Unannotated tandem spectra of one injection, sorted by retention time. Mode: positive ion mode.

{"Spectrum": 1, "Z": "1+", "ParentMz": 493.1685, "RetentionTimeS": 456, "peak_list": {"231.1011": 61,"267.1018": 62,"303.3272": 78,"303.3481": 83,"415.1434": 72,"433.1555": 83,"461.1463": 83,"475.1616": 84,"475.1997": 60,"493.1691": 1000}}

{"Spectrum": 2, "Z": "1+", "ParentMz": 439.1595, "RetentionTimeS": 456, "peak_list": {"109.0652": 78,"189.0913": 94,"301.1057": 91,"303.3434": 186,"347.1274": 82,"351.1601": 81,"365.1393": 88,"379.1192": 79,"393.1700": 92,"439.1582": 1000}}

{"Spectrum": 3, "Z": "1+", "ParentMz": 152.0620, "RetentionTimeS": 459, "peak_list": {"92.0501": 59,"106.0736": 31,"110.0604": 34,"124.0219": 64,"124.0760": 47,"124.0841": 26,"152.0622": 1000}}

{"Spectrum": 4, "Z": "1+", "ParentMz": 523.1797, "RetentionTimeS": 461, "peak_list": {"141.0547": 62,"301.1070": 70,"303.3366": 92,"431.1455": 63,"449.1947": 64,"463.2082": 63,"491.1680": 92,"505.1733": 87,"505.2191": 130,"523.1770": 1000}}

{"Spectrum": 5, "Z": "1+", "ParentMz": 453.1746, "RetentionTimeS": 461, "peak_list": {"220.0851": 91,"220.0963": 68,"239.1066": 57,"269.1173": 72,"279.1027": 59,"303.3357": 143,"361.1414": 83,"393.1346": 92,"435.1796": 60,"453.1734": 1000}}

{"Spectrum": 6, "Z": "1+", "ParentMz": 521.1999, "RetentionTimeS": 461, "peak_list": {"111.0445": 108,"173.0965": 102,"213.0909": 101,"219.9242": 138,"303.3256": 120,"303.3469": 166,"443.1771": 100,"489.1449": 102,"489.1873": 166,"521.2020": 1000}}

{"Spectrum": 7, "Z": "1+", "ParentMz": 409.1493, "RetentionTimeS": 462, "peak_list": {"185.0955": 64,"217.8765": 87,"227.1056": 66,"289.1050": 70,"303.3302": 113,"307.1315": 63,"349.1260": 92,"349.1426": 71,"377.1196": 69,"409.1449": 1000}}

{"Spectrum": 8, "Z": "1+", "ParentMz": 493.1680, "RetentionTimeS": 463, "peak_list": {"121.0652": 45,"185.0963": 51,"303.3421": 57,"439.2521": 81,"447.1681": 53,"457.2628": 105,"461.1465": 67,"461.1905": 81,"475.2045": 61,"493.1691": 1000}}

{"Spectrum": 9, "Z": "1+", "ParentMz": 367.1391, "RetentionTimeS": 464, "peak_list": {"265.1218": 227,"279.1006": 188,"279.1378": 193,"293.1182": 254,"293.1531": 196,"307.0978": 291,"307.1342": 315,"321.1149": 210,"321.1511": 192,"367.1364": 1000}}

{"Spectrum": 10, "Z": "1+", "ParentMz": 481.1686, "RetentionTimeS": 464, "peak_list": {"187.0754": 56,"283.0966": 56,"303.3278": 59,"303.3477": 85,"389.1246": 52,"445.1581": 51,"449.1582": 59,"449.1947": 66,"463.1703": 53,"481.1684": 1000}}

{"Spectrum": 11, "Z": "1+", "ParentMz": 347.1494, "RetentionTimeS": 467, "peak_list": {"213.0911": 118,"227.1066": 122,"241.0860": 117,"241.1223": 114,"269.1165": 137,"287.0902": 137,"287.1256": 155,"301.1423": 142,"329.1355": 119,"347.1455": 1000}}

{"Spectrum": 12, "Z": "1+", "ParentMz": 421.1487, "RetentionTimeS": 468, "peak_list": {"269.1171": 48,"283.0961": 61,"297.1119": 49,"301.1069": 55,"315.1222": 59,"343.1173": 51,"361.1274": 56,"389.1244": 50,"403.1397": 52,"421.1472": 1000}}

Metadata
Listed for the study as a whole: Synechococcus, environmental samples
Mass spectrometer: Orbitrap QExactive HF
Preparation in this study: Solid-phase extracted DOM and algal extracts, reversed-phase LC, Orbitrap Q Exactive HF, positive mode MS2.
Material: mixture of algal extract and marine DOM
Data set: DOM Interlab-LCMS 2021 - lab15
Keywords: DOM, Interlab Study
